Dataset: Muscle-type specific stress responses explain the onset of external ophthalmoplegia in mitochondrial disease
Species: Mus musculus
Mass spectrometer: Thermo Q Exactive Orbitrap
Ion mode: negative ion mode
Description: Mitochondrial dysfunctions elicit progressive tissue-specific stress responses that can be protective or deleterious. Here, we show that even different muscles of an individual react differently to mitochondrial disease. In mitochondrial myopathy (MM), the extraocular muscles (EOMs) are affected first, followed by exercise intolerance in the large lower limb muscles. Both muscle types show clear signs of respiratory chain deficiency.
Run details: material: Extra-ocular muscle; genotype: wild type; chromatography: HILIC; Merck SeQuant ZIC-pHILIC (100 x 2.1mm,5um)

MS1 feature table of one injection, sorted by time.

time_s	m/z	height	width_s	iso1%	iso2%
132	60.980	4.8e6	16	-	-
132	297.163	3.3e6	12	-	-
132	697.437	2.8e6	15	-	-
132	295.228	2.5e6	15	-	-
132	277.181	2.2e6	13	-	-
132	483.442	2.1e6	9	-	-
132	311.223	2.0e6	20	-	-
132	333.220	1.8e6	13	-	-
132	267.233	1.3e6	17	-	-
132	409.312	1.3e6	14	-	-
132	312.172	1.2e6	12	-	-
132	249.153	9.4e5	14	-	-
132	353.201	8.3e5	13	-	-
132	509.288	7.9e5	10	-	-
133	255.251	4.0e6	19	-	-
133	418.318	2.5e6	33	-	-
133	309.172	2.4e6	17	-	-
133	585.511	2.3e6	15	61	-
133	221.155	1.8e6	17	-	-
133	388.299	1.7e6	23	-	-
133	275.202	1.6e6	13	-	-
133	358.305	1.5e6	28	-	-
133	371.281	1.2e6	19	-	-
133	251.202	1.1e6	15	-	-
133	239.060	9.7e5	20	-	-
133	220.147	9.7e5	10	-	-
133	283.192	8.6e5	12	-	-
133	255.199	7.9e5	17	-	-
133	278.221	7.4e5	7	-	-
135	255.344	3.8e6	14	-	-
135	241.181	1.5e6	13	-	-
135	254.221	1.3e6	21	-	-
135	112.052	1.0e6	19	-	-
135	255.189	9.3e5	13	-	-
135	283.393	7.6e5	15	-	-
135	227.084	6.9e5	13	-	-
136	236.105	2.6e6	17	-	-
136	213.186	1.5e6	12	-	-
136	533.224	1.0e6	14	-	-
136	373.260	1.0e6	16	-	-
